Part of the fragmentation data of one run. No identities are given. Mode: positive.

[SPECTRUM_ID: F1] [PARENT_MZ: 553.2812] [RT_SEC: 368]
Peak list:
    124.0810		8
    173.1330		8
    194.0193		9
    226.1413		9
    255.0974		10
    261.2264		8
    265.1252		9
    267.0545		11
    268.9648		8
    281.0089		8
    293.1399		7
    306.8245		10
    316.1812		7
    331.1322		7
    357.1451		9
    357.9818		7
    369.3309		10
    373.1994		7
    394.2085		7
    421.2325		24
    428.8730		7
    430.2368		10
    435.2610		7
    437.0503		7
    456.3076		7
    465.2236		8
    467.1740		9
    480.2483		10
    493.8431		8
    494.2633		13
    495.2621		11
    496.2713		7
    510.8665		8
    515.0670		8
    526.2886		8
    553.2803		100

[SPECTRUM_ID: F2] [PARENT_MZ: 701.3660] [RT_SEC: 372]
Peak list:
    128.9574		8
    209.0839		9
    212.9852		8
    223.0935		9
    230.2068		8
    236.0798		9
    306.0904		7
    320.2521		8
    327.1545		8
    328.2305		7
    337.1064		100
    338.1117		22
    338.1743		12
    339.1198		7
    363.1986		7
    370.8340		8
    371.9679		9
    387.2539		10
    389.1913		8
    400.0755		7
    404.9610		7
    407.2042		7
    414.2218		8
    423.2111		7
    423.2766		8
    463.2297		10
    465.3628		9
    481.2684		7
    526.1247		7
    527.2972		7
    540.1237		7
    546.2805		8
    598.0526		9
    601.7236		7
    617.1222		7
    643.3046		7

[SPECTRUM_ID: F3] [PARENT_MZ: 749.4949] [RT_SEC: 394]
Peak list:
    89.9047		5
    102.9220		5
    104.1086		10
    135.0849		5
    146.9897		5
    154.8598		5
    184.0768		5
    213.1677		5
    229.1942		5
    309.2185		100
    310.2193		44
    311.2308		14
    327.2340		6
    341.2074		20
    342.2328		6
    343.2325		5
    347.1872		5
    347.2428		5
    369.2391		53
    420.0513		5
    429.2595		22
    430.2676		16
    431.2642		5
    444.1892		6
    445.2700		15
    445.9632		5
    446.2608		8
    471.8211		6
    482.3594		11
    504.1176		6
    504.3404		19
    504.4033		7
    504.8633		5
    506.3351		5
    520.8210		8
    611.3131		5

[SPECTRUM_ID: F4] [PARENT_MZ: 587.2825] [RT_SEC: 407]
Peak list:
    105.0709		14
    109.0631		13
    135.1104		9
    167.0427		12
    173.0232		13
    181.1062		11
    195.9679		12
    203.0912		10
    209.1269		10
    221.0287		9
    265.1057		11
    280.2830		15
    302.2214		11
    311.2415		11
    317.1716		11
    317.9758		13
    343.1988		9
    345.0241		10
    370.9869		9
    371.1286		14
    373.2281		10
    397.2534		14
    399.0819		12
    401.2292		12
    430.2120		9
    450.2556		13
    460.2864		13
    460.3291		12
    491.0156		9
    491.2403		10
    533.2982		12
    542.2178		9
    558.2436		12
    560.5709		10
    562.2476		12
    587.2810		100

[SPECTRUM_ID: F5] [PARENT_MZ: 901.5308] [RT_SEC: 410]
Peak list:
    105.1117		13
    131.0812		6
    140.9982		6
    151.0739		6
    162.9963		6
    191.0350		7
    262.2517		15
    262.3072		7
    264.8276		6
    280.2617		6
    307.1033		7
    329.7917		7
    362.9982		6
    363.9263		6
    366.0318		15
    379.9772		7
    384.0440		16
    500.3583		7
    500.4830		50
    502.5038		9
    517.2123		6
    517.4836		6
    518.3552		6
    518.4922		100
    519.4924		35
    520.4633		6
    549.1649		7
    551.3890		7
    588.9531		6
    672.5031		7
    755.2044		6
    840.4744		8
    865.4492		6
    883.5250		9
    884.4956		7
    885.5883		6

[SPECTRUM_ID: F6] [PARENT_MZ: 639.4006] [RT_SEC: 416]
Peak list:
    92.0016		11
    124.9374		12
    131.0518		12
    157.0896		8
    178.0988		9
    183.0807		11
    187.0722		8
    195.9710		9
    227.1410		11
    241.1280		8
    260.1260		9
    274.1276		9
    282.1568		11
    285.1498		9
    313.1456		11
    319.1686		8
    323.1582		8
    331.1653		8
    337.1019		19
    337.1755		8
    365.1944		8
    389.2440		9
    408.1077		10
    441.1539		10
    467.2911		12
    471.1359		9
    482.2899		8
    485.1097		9
    486.3759		8
    487.3057		8
    535.3345		8
    545.1666		9
    547.3342		8
    584.2933		8
    622.3932		13
    639.4032		100

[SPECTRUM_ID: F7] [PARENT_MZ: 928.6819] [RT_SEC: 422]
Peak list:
    97.0276		8
    171.0677		8
    173.0755		9
    183.9987		7
    191.0933		7
    207.0834		7
    247.8631		7
    255.1197		7
    286.9144		6
    294.3123		6
    312.3202		14
    313.3092		7
    313.8738		7
    323.1435		6
    370.2025		8
    392.2967		7
    406.0338		15
    421.1320		7
    423.2743		8
    448.3199		12
    449.3703		8
    459.4851		10
    460.3962		9
    464.3647		11
    466.0405		7
    466.3286		100
    467.3297		15
    469.3506		7
    482.3718		7
    482.3887		6
    484.6582		7
    485.3463		9
    519.4886		7
    532.3989		7
    561.3572		7
    592.0300		6

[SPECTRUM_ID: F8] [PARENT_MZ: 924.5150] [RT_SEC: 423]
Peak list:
    104.1072		11
    176.0669		16
    317.2034		12
    321.9153		12
    334.1521		11
    344.9753		60
    345.9920		15
    362.9829		68
    371.1577		16
    381.8003		13
    388.0128		13
    406.0298		47
    408.0251		12
    440.2850		12
    445.2500		12
    447.2572		12
    466.3192		16
    482.1973		13
    485.3358		12
    500.4736		11
    501.4791		13
    519.4929		13
    557.1965		11
    561.2674		20
    561.8939		11
    577.1881		11
    638.5333		18
    679.1844		14
    789.9720		14
    840.7158		16
    862.2936		11
    863.2921		12
    871.2535		12
    922.0113		100
    922.1909		12
    923.0125		46

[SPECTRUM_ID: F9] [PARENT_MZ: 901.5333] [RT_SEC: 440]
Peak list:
    104.1056		6
    140.0676		7
    162.0285		6
    175.0428		7
    201.8584		7
    262.2524		19
    280.0506		5
    280.2635		10
    322.9975		5
    366.0363		17
    384.0443		16
    416.0247		6
    437.1093		5
    471.2827		5
    479.9443		5
    496.7595		7
    499.2259		7
    499.3502		5
    500.4805		18
    501.4828		9
    510.3913		6
    518.4947		100
    519.4966		50
    520.4867		13
    522.5614		5
    532.3759		9
    533.3810		7
    535.4938		6
    536.6601		6
    567.3649		5
    572.3332		6
    667.2717		6
    822.4653		9
    840.4642		6
    884.5157		10
    901.5258		7

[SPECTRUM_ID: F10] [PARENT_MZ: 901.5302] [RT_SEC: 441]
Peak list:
    62.9671		9
    104.1089		10
    169.0303		8
    237.7626		8
    255.1895		7
    262.2515		21
    262.2974		8
    322.9827		10
    325.8757		8
    366.0265		13
    367.0310		7
    368.0447		7
    368.9338		7
    384.0472		20
    419.1355		9
    451.2474		7
    473.3003		12
    474.3032		13
    485.6872		7
    500.4796		24
    501.4815		28
    502.2141		9
    503.5023		8
    518.4915		100
    519.4970		26
    520.4962		16
    532.3724		42
    533.3701		15
    565.0510		7
    566.3464		7
    569.2389		7
    570.2701		7
    589.1797		8
    629.2897		7
    828.4500		7
    844.3918		7

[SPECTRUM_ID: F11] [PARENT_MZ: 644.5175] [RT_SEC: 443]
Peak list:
    91.0487		8
    95.0882		8
    104.1040		8
    123.1196		7
    135.1011		8
    137.1373		8
    138.0327		7
    149.1425		7
    163.1443		10
    165.0915		7
    180.0776		8
    245.2340		12
    256.2662		8
    262.2519		62
    262.3004		8
    263.2530		14
    264.2679		7
    280.2638		23
    311.1817		8
    334.3119		9
    341.0587		8
    341.1793		49
    342.1826		8
    347.1959		13
    443.1718		8
    444.1180		7
    473.3037		12
    500.4802		85
    501.4839		50
    502.4943		18
    518.4941		100
    518.5527		10
    519.4940		29
    520.4998		8
    523.5231		11
    532.3728		12

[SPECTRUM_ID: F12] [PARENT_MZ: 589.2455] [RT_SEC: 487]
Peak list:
    91.0564		4
    167.0540		4
    172.9842		4
    174.0185		4
    188.1176		4
    213.9874		4
    220.1168		4
    244.8525		4
    248.8407		4
    279.1895		4
    334.1200		4
    342.2130		4
    371.7306		4
    384.0064		3
    419.0018		3
    446.2460		4
    459.2854		4
    470.2129		6
    472.2147		5
    485.2343		6
    497.2313		4
    501.2245		3
    502.2353		4
    503.2621		4
    513.2287		5
    517.2128		4
    518.2454		4
    529.2203		15
    530.2340		12
    531.2295		4
    532.2388		5
    533.2585		9
    534.2541		5
    560.4963		4
    587.5411		5
    589.2448		100

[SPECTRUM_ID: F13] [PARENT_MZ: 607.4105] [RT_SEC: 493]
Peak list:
    115.0770		3
    146.0588		3
    163.1615		3
    193.0268		2
    197.1191		3
    211.1270		3
    217.1160		4
    227.1289		2
    235.1110		2
    243.1323		3
    265.0316		3
    273.9498		3
    281.1559		2
    295.1620		2
    296.1721		3
    323.2189		3
    329.1678		2
    357.2020		3
    376.2455		4
    396.9172		3
    421.2427		2
    445.3598		2
    446.3672		2
    447.6911		3
    467.2992		3
    477.2305		2
    515.3483		8
    516.3551		3
    525.2137		2
    546.2267		4
    547.4431		3
    550.2531		5
    589.3942		2
    590.4092		2
    604.9955		3
    607.4099		100

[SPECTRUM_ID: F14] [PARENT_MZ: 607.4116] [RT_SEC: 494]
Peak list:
    78.0462		2
    94.0684		3
    107.0176		3
    197.1133		2
    203.0516		2
    209.0752		2
    217.1157		2
    227.1376		2
    232.1430		2
    252.1596		2
    261.0819		2
    282.1263		2
    296.1661		2
    323.1971		2
    323.2435		2
    337.1385		3
    377.2403		3
    388.2401		3
    414.3633		2
    427.1664		3
    457.1657		2
    460.3078		2
    468.3027		4
    477.2212		3
    486.7347		2
    501.3410		2
    515.3493		6
    516.3472		5
    526.8132		2
    546.2152		2
    550.2925		3
    589.4030		4
    590.3913		3
    597.6732		2
    605.4420		3
    607.4097		100

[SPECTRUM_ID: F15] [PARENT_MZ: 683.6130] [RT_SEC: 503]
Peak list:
    120.0012		12
    121.0990		10
    170.1618		11
    181.9474		18
    189.1250		14
    198.0775		13
    198.8617		16
    217.1511		13
    229.0082		10
    250.1846		10
    260.0714		14
    264.8569		11
    268.7728		10
    274.8850		10
    289.1988		11
    303.0136		13
    305.9307		12
    313.0190		12
    317.2039		13
    350.8198		13
    351.1513		11
    351.2914		9
    352.2809		16
    353.3016		100
    354.2956		28
    354.3396		13
    356.2581		10
    366.3006		12
    384.2831		13
    406.2264		9
    432.1815		11
    435.1579		11
    506.3036		12
    510.3192		15
    622.3881		10
    646.4248		10

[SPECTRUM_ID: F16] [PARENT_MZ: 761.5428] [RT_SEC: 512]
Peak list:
    58.0904		7
    135.0021		8
    151.0131		5
    181.0824		7
    200.8654		5
    206.1084		7
    231.1340		7
    233.1147		9
    262.1144		6
    294.1657		6
    316.1148		9
    329.1860		6
    337.1352		6
    345.1909		10
    367.1763		8
    377.2277		6
    401.2176		7
    403.0437		7
    403.2590		100
    403.3357		7
    404.2634		27
    405.1335		8
    405.2616		10
    414.3195		6
    420.8839		7
    499.3413		8
    507.3286		7
    519.9427		6
    524.2485		6
    532.0695		7
    591.0833		6
    616.4269		6
    616.8021		6
    642.9980		6
    665.5167		9
    743.4954		5

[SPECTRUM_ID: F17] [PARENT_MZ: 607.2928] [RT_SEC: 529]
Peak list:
    131.0885		4
    164.1537		6
    190.1932		5
    211.0520		6
    233.0302		4
    245.1394		5
    249.1237		5
    262.0281		5
    266.0884		4
    343.1229		4
    432.1841		4
    448.2231		8
    460.1859		5
    461.2311		6
    462.2351		4
    473.2300		5
    487.2407		6
    492.2693		4
    503.2368		4
    504.2540		4
    506.2692		4
    521.1594		4
    521.2501		4
    533.2452		4
    536.8915		4
    543.3037		4
    546.1245		4
    547.2714		20
    548.2709		12
    549.1062		5
    567.9345		4
    578.2753		4
    580.3230		4
    604.4595		4
    605.4153		5
    607.2933		100

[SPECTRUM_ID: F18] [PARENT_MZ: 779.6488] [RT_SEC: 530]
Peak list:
    131.0908		9
    162.9030		9
    163.9831		7
    168.0374		8
    181.1283		11
    201.9097		8
    224.0246		8
    233.0302		9
    246.1333		8
    254.1564		7
    256.9528		7
    292.2195		7
    301.1350		9
    321.2323		11
    334.3098		7
    337.0997		9
    337.2531		7
    365.1573		9
    365.3022		68
    365.4003		7
    366.2560		8
    366.3125		12
    367.3196		100
    368.3178		41
    369.1567		8
    369.3253		9
    380.3274		9
    389.2450		9
    404.0829		8
    405.3345		8
    413.8148		10
    432.2984		7
    469.1919		8
    501.4813		8
    546.6030		8
    608.2922		9

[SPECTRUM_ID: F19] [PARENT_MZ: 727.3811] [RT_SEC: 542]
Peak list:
    95.0853		6
    133.0000		8
    137.0887		9
    140.0652		6
    155.0655		6
    159.1141		7
    166.9410		8
    183.1129		6
    192.9163		6
    197.0158		7
    216.1475		9
    262.8002		8
    265.0963		8
    269.9538		7
    286.9619		8
    302.8095		6
    317.2039		7
    325.2340		9
    337.1041		100
    337.1754		8
    338.1075		24
    339.1121		6
    340.1092		6
    341.1474		6
    383.7844		6
    389.1615		6
    413.2647		9
    414.2751		10
    417.1808		6
    421.2018		6
    430.6579		7
    456.7795		7
    500.3543		7
    549.1512		6
    586.2407		6
    620.8813		9

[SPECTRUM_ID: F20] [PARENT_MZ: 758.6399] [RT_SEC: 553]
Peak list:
    93.0762		16
    161.0632		10
    184.8897		9
    191.1834		9
    216.0918		10
    226.9490		11
    228.8907		10
    256.0159		11
    268.0789		11
    283.1758		12
    342.2127		10
    347.1988		9
    359.0697		12
    359.2204		10
    360.3227		100
    360.7819		12
    360.9480		10
    361.3256		38
    362.3010		10
    362.3150		9
    365.1370		14
    366.1451		11
    373.7681		10
    387.9113		9
    400.3181		10
    415.0435		9
    418.2815		12
    433.2894		12
    439.3099		20
    457.3572		10
    473.1871		11
    499.3362		11
    508.9410		10
    549.1462		10
    664.3829		11
    688.9906		10

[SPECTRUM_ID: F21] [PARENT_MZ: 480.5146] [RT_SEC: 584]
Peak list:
    59.9597		5
    89.0589		4
    98.9800		4
    102.0933		5
    116.1095		4
    124.1146		6
    137.0959		4
    148.0139		5
    153.0919		4
    158.9589		4
    186.1790		5
    205.0370		4
    228.2346		4
    229.2342		5
    229.7642		4
    231.0950		4
    238.9571		5
    242.8476		7
    243.0336		5
    252.1130		4
    256.2669		19
    265.1454		5
    271.3179		4
    283.1866		4
    284.2970		5
    287.1409		4
    299.0582		5
    302.7997		5
    323.6771		5
    337.1053		5
    337.1943		4
    338.1130		4
    365.1797		6
    400.7607		4
    441.2923		6
    480.5143		100

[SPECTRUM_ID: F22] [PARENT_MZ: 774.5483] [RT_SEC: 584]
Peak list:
    82.9451		9
    117.0883		10
    145.0853		9
    153.0919		9
    168.0321		7
    181.0559		9
    199.9961		7
    213.0495		10
    217.0636		12
    221.1358		11
    233.0300		12
    248.0202		7
    256.2615		9
    283.8326		9
    293.9036		8
    301.1726		8
    304.8196		9
    309.1593		10
    315.1190		7
    335.9762		8
    387.1962		8
    398.2893		8
    431.1291		7
    497.3849		10
    500.4853		9
    518.4697		8
    523.1938		8
    540.3372		8
    562.5840		9
    604.5517		7
    612.5103		10
    623.3615		7
    643.4575		10
    693.0106		7
    757.6010		9
    774.5490		100

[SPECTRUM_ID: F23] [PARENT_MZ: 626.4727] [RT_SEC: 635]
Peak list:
    106.9540		9
    123.0846		9
    153.0203		10
    174.1103		9
    175.0664		9
    182.0788		9
    190.0173		7
    216.9257		10
    217.0516		7
    223.1472		8
    233.0236		9
    280.8728		9
    285.1398		10
    294.1009		7
    297.2901		7
    299.3054		14
    301.0205		7
    319.2324		11
    324.2921		8
    329.1535		10
    330.9845		8
    337.1026		7
    394.7580		8
    397.7098		7
    401.1742		8
    410.2087		9
    426.3417		8
    445.4901		14
    557.0006		7
    558.4862		100
    558.5640		24
    558.6181		8
    558.8412		8
    559.4905		47
    560.5059		7
    608.0114		8

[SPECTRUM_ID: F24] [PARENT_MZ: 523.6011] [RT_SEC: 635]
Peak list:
    107.9679		9
    123.0405		11
    123.0802		8
    124.0879		25
    147.0214		11
    161.0230		10
    165.0536		10
    190.0118		8
    195.0954		12
    219.2151		10
    238.1555		8
    240.2738		10
    248.9443		9
    251.1068		13
    262.2528		10
    263.2581		12
    270.3158		10
    271.3143		13
    275.0499		8
    279.0879		11
    279.1199		8
    293.1302		13
    298.3539		10
    313.3638		9
    322.0479		10
    325.1625		11
    335.2511		10
    357.1405		9
    427.1917		9
    431.2070		8
    462.2725		10
    473.4299		8
    484.4183		8
    489.2385		9
    520.6092		10
    523.6002		100

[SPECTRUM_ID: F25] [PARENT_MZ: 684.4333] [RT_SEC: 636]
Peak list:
    89.0625		7
    107.0507		9
    107.9679		9
    117.0946		8
    137.0981		9
    155.0829		9
    164.9208		7
    166.0920		7
    166.8717		7
    175.1322		10
    181.0797		9
    211.0953		9
    249.1482		7
    259.1107		7
    263.1259		7
    265.1386		7
    267.1264		9
    283.0324		7
    293.1438		7
    294.2152		8
    296.9064		8
    307.2709		8
    311.2701		8
    339.1422		7
    380.7492		9
    422.1082		7
    426.9658		8
    492.3917		9
    551.3384		7
    552.3170		7
    553.3181		9
    558.4859		100
    559.4354		11
    559.4888		34
    560.4982		14
    567.2891		8

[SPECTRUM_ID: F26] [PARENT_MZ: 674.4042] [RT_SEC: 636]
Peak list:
    100.1124		7
    135.0413		6
    181.1252		8
    197.1136		7
    200.8542		7
    205.1136		9
    207.2229		7
    210.8989		7
    216.9228		6
    226.8715		6
    229.9478		7
    231.0614		7
    274.0618		6
    298.1201		7
    311.0387		5
    311.1509		6
    337.1009		5
    339.1495		6
    347.1807		6
    349.2357		5
    375.9161		7
    401.1941		6
    417.8106		5
    464.2063		6
    474.3992		5
    495.2674		6
    527.0651		6
    550.3727		6
    553.2117		6
    558.1271		6
    558.4831		100
    558.5641		6
    559.4905		37
    560.5023		11
    615.5750		6
    622.5024		7

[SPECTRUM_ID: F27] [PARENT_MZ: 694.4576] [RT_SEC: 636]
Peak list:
    90.0935		14
    95.0912		11
    128.0855		10
    175.1190		12
    189.1716		12
    190.0995		15
    219.1624		11
    220.2113		9
    225.9383		9
    237.1044		10
    263.1001		14
    269.2326		10
    287.2382		10
    291.1663		13
    309.2428		9
    309.2764		11
    311.2911		12
    367.1497		9
    370.1840		9
    382.2285		9
    383.2318		12
    383.3602		9
    400.9592		13
    459.1535		13
    527.3800		9
    528.9150		11
    549.4171		11
    558.4820		100
    559.4926		21
    560.4847		12
    567.3080		10
    619.5847		10
    623.1672		9
    675.4249		9
    681.4102		11
    692.3768		11

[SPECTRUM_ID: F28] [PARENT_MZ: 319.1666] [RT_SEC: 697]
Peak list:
    107.0590		17
    107.0898		25
    130.1569		17
    149.0629		16
    162.1020		16
    163.0931		19
    170.0661		18
    172.1358		17
    186.1301		17
    197.0885		5
    197.1073		16
    199.1031		10
    212.1090		26
    213.1143		29
    221.1180		11
    236.1078		13
    237.1065		25
    239.1169		11
    249.1171		10
    250.1284		13
    262.1181		15
    264.1299		8
    273.1874		15
    276.1359		13
    278.1372		18
    301.1588		14
    302.1496		14
    303.1421		16
    319.1657		100

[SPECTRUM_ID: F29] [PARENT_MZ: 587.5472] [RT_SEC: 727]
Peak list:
    99.9972		12
    121.0643		12
    123.0452		14
    124.9399		14
    135.0047		17
    138.9081		18
    158.9671		12
    162.0516		13
    179.9637		11
    190.0232		12
    191.0277		11
    195.0209		15
    196.8627		14
    198.8622		15
    202.0820		12
    212.0007		14
    216.9245		23
    218.9195		14
    220.0112		16
    226.9498		12
    227.0037		19
    233.0271		22
    249.0390		12
    253.1527		14
    262.9459		15
    269.0473		15
    283.2662		11
    320.6909		14
    339.0112		13
    368.1109		13
    376.1482		15
    458.3243		13
    459.3247		12
    460.3309		20
    585.5674		12
    587.5495		100

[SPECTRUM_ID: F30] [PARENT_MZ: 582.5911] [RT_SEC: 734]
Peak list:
    54.0235		13
    80.9477		29
    82.9469		14
    95.0914		15
    101.0615		17
    104.0083		14
    133.0989		13
    161.9680		14
    162.9972		15
    165.0002		13
    165.0819		14
    204.9915		13
    206.8914		28
    218.9244		13
    221.9288		14
    229.1531		16
    242.0801		14
    256.2616		13
    261.1149		15
    262.0215		13
    264.0041		16
    268.0699		13
    270.9809		13
    281.2941		33
    282.2815		100
    283.2784		19
    289.1284		18
    293.0966		13
    299.3055		72
    301.3142		13
    312.1480		16
    337.1031		16
    459.1500		14
    537.5362		18
    579.5065		23
    580.5187		13

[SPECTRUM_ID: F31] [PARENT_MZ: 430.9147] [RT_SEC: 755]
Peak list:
    90.9789		21
    97.0672		13
    99.0909		16
    123.0849		15
    148.0124		19
    149.0922		13
    158.9630		26
    162.9978		16
    165.1102		12
    167.0468		12
    168.9276		15
    189.0107		12
    189.0353		11
    190.0215		19
    201.0773		14
    206.8858		12
    225.1477		11
    226.9506		100
    227.0307		13
    232.0663		13
    235.9066		13
    245.1177		13
    250.1602		11
    258.8203		15
    268.0668		15
    269.1387		19
    302.9834		12
    311.2868		17
    315.9740		17
    329.2012		12
    353.1517		13
    368.2292		13
    404.8505		14
    428.2996		20
    429.2404		12
    429.3138		13

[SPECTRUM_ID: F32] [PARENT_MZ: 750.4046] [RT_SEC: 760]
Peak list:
    125.0327		9
    134.0242		9
    147.0162		10
    193.0430		8
    193.1203		9
    216.9248		28
    218.1155		10
    231.1636		9
    242.2926		10
    254.0506		10
    254.8338		10
    258.8638		9
    283.8483		8
    297.1489		10
    301.2164		10
    341.2055		10
    364.8062		10
    390.7899		10
    414.0677		8
    420.9685		9
    448.9697		8
    451.9060		9
    504.2337		8
    510.5613		22
    536.1891		9
    538.7976		9
    581.2975		8
    586.9570		9
    679.5314		9
    709.1505		11
    709.3785		100
    709.4687		18
    710.3851		39
    711.3763		66
    712.3813		9
    712.3906		19

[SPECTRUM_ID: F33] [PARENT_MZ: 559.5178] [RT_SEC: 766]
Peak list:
    95.0872		12
    99.9075		16
    105.0017		15
    120.9874		20
    123.9439		16
    129.0568		14
    135.0020		16
    158.9561		12
    161.9854		12
    165.1147		13
    176.0698		11
    196.8630		10
    206.8966		14
    209.1242		11
    212.0898		14
    216.9277		27
    226.9484		16
    232.8930		14
    259.2033		11
    267.0515		11
    299.1264		14
    305.9410		10
    311.9190		10
    321.9228		10
    332.9480		11
    337.0943		11
    357.1364		14
    399.2372		10
    415.2787		10
    421.1691		11
    429.2440		10
    443.2018		13
    443.3106		10
    444.5294		15
    486.0513		11
    559.5228		100

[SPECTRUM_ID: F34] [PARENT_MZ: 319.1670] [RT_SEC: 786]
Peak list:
    75.9307		6
    84.8989		8
    107.0592		7
    115.9059		6
    119.8771		7
    123.0956		6
    160.0557		9
    160.1111		9
    175.0926		9
    182.1082		8
    197.0876		9
    203.0178		7
    212.1042		6
    213.1147		39
    214.1198		6
    215.0920		7
    215.1142		8
    216.1300		6
    231.9626		8
    235.0945		10
    236.1183		6
    237.1126		29
    238.1165		10
    239.1749		10
    248.1419		10
    249.1199		6
    260.1067		7
    261.1094		7
    262.1112		15
    265.1287		7
    278.1383		19
    279.1469		7
    281.1425		7
    302.1339		7
    317.1487		6
    319.1652		100

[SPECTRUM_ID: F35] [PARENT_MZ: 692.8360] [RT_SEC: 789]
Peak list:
    90.9788		7
    129.9709		5
    158.9671		8
    199.0245		10
    206.8855		8
    216.9240		36
    218.9245		13
    224.0164		10
    226.9530		100
    228.0198		7
    275.0830		8
    283.2633		9
    284.9151		8
    300.1212		5
    342.8866		8
    352.9059		12
    354.9016		9
    362.9152		9
    362.9493		9
    420.8796		15
    421.9043		6
    424.2676		7
    428.8205		6
    430.8358		6
    440.8828		7
    442.8007		9
    471.8441		6
    478.8477		7
    538.7899		8
    556.8649		7
    565.1277		5
    574.4754		5
    636.7230		6
    662.1469		9
    689.3478		10
    690.3543		6

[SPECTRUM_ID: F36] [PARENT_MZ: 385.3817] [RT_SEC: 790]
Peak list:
    60.0427		7
    109.1006		5
    135.0921		5
    140.0675		8
    162.1018		5
    164.0972		8
    165.1224		4
    181.1090		8
    183.0967		8
    204.0274		9
    215.9926		6
    251.0437		4
    251.2831		6
    258.1994		7
    271.1701		7
    295.8624		4
    297.8797		4
    312.0735		4
    318.1747		4
    321.9478		4
    324.2131		5
    324.3260		100
    324.9336		4
    325.3261		14
    326.1345		12
    326.3366		6
    343.1550		5
    343.1892		5
    353.0797		5
    370.1876		6
    385.3827		5

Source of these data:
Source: Porites
Mass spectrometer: maXis
Study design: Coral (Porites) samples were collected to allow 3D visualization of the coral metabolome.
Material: coral tissue
Data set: 3D Coral Metabolomics
